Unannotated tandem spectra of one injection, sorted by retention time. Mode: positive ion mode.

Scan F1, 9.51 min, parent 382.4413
mz = 382.4408, abundance = 100 | mz = 105.0707, abundance = 28 | mz = 122.0952, abundance = 9 | mz = 146.1157, abundance = 4

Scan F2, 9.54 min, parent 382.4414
mz = 382.4416, abundance = 100 | mz = 105.0715, abundance = 4 | mz = 189.0066, abundance = 4

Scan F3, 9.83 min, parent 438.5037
mz = 438.5042, abundance = 100 | mz = 438.4520, abundance = 8

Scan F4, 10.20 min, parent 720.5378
mz = 720.5394, abundance = 100 | mz = 577.5225, abundance = 55 | mz = 623.5032, abundance = 26 | mz = 578.5224, abundance = 21 | mz = 599.5013, abundance = 18 | mz = 621.4855, abundance = 18 | mz = 576.5081, abundance = 17 | mz = 601.5134, abundance = 16 | mz = 120.9684, abundance = 13 | mz = 602.5204, abundance = 13

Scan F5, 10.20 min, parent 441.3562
mz = 441.3556, abundance = 100 | mz = 438.5033, abundance = 20 | mz = 439.5080, abundance = 15

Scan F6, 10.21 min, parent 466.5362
mz = 466.5348, abundance = 100 | mz = 242.2862, abundance = 4

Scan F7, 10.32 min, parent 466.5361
mz = 466.5348, abundance = 100 | mz = 466.4409, abundance = 5

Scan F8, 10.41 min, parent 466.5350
mz = 466.5362, abundance = 100 | mz = 144.0807, abundance = 24

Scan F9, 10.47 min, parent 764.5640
mz = 764.5652, abundance = 100 | mz = 184.0739, abundance = 5 | mz = 195.0048, abundance = 1

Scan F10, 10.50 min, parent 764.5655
mz = 764.5651, abundance = 100 | mz = 184.0742, abundance = 13 | mz = 185.0784, abundance = 1 | mz = 195.0065, abundance = 1 | mz = 762.6117, abundance = 1 | mz = 457.2411, abundance = 1 | mz = 575.5079, abundance = 1 | mz = 577.5171, abundance = 1 | mz = 762.5629, abundance = 1 | mz = 602.5217, abundance = 1

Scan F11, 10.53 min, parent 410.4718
mz = 410.4732, abundance = 100 | mz = 186.2205, abundance = 5 | mz = 242.2868, abundance = 3

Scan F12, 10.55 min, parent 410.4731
mz = 410.4729, abundance = 100 | mz = 151.0774, abundance = 4

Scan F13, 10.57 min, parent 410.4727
mz = 410.4729, abundance = 100 | mz = 186.2270, abundance = 3 | mz = 151.0755, abundance = 3

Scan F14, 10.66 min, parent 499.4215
mz = 177.1024, abundance = 100 | mz = 160.0773, abundance = 91 | mz = 159.0916, abundance = 89 | mz = 481.4215, abundance = 25 | mz = 132.0791, abundance = 18 | mz = 161.0758, abundance = 17 | mz = 496.5637, abundance = 13 | mz = 130.0691, abundance = 11

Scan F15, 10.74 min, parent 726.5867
mz = 262.2527, abundance = 100 | mz = 599.5070, abundance = 16 | mz = 546.5316, abundance = 14 | mz = 280.2631, abundance = 13 | mz = 263.2559, abundance = 13 | mz = 708.5729, abundance = 12 | mz = 547.5330, abundance = 8 | mz = 250.2517, abundance = 7 | mz = 724.8329, abundance = 7 | mz = 600.4995, abundance = 7

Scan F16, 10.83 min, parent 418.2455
mz = 151.0756, abundance = 100 | mz = 416.3653, abundance = 25 | mz = 191.1072, abundance = 19 | mz = 150.0689, abundance = 19 | mz = 152.0813, abundance = 14 | mz = 177.0921, abundance = 6 | mz = 123.0824, abundance = 5 | mz = 205.1245, abundance = 3

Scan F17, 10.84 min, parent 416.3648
mz = 151.0759, abundance = 100 | mz = 416.3660, abundance = 25 | mz = 150.0681, abundance = 19 | mz = 191.1075, abundance = 17 | mz = 152.0810, abundance = 13 | mz = 177.0917, abundance = 7 | mz = 205.1233, abundance = 4 | mz = 122.0738, abundance = 4 | mz = 164.0844, abundance = 3 | mz = 123.0822, abundance = 3

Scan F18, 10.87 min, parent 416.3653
mz = 151.0756, abundance = 100 | mz = 416.3657, abundance = 24 | mz = 150.0679, abundance = 18 | mz = 191.1063, abundance = 15 | mz = 152.0800, abundance = 14 | mz = 177.0917, abundance = 7 | mz = 123.0811, abundance = 4

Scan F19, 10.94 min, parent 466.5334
mz = 466.5363, abundance = 100

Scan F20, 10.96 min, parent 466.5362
mz = 466.5342, abundance = 100

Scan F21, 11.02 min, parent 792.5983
mz = 792.5968, abundance = 100 | mz = 184.0728, abundance = 2

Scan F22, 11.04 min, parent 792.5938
mz = 792.5958, abundance = 100 | mz = 184.0731, abundance = 4 | mz = 185.0743, abundance = 1 | mz = 482.3083, abundance = 1

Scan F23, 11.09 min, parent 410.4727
mz = 410.4710, abundance = 100 | mz = 186.2232, abundance = 4 | mz = 214.2474, abundance = 1

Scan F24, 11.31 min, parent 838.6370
mz = 838.6383, abundance = 100 | mz = 838.4672, abundance = 1

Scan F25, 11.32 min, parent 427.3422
mz = 427.3408, abundance = 100 | mz = 424.4456, abundance = 7 | mz = 165.0908, abundance = 5

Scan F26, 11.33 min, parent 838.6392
mz = 838.6367, abundance = 100 | mz = 838.3637, abundance = 1

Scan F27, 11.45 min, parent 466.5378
mz = 466.5361, abundance = 100 | mz = 242.2819, abundance = 2

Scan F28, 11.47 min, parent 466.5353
mz = 466.5346, abundance = 100 | mz = 242.2899, abundance = 2

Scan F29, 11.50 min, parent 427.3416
mz = 427.3389, abundance = 100 | mz = 90.9776, abundance = 9 | mz = 203.0489, abundance = 8 | mz = 425.2911, abundance = 7 | mz = 424.4842, abundance = 6 | mz = 165.0921, abundance = 5

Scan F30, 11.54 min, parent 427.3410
mz = 427.3403, abundance = 100 | mz = 424.4868, abundance = 8 | mz = 425.2885, abundance = 4

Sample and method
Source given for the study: food metagenome
Instrument: maXis
Sample: material: Chocolate_sweet_or_dark; method: C18 reverse phase UHPLC, ESI positive, Bruker maXis impact HD; food category: food_source_plant; setting: solid material, frozen; extract: ethanol-water (19:1)
Data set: GFOP - Food - Beverage - Data set 1
Keywords: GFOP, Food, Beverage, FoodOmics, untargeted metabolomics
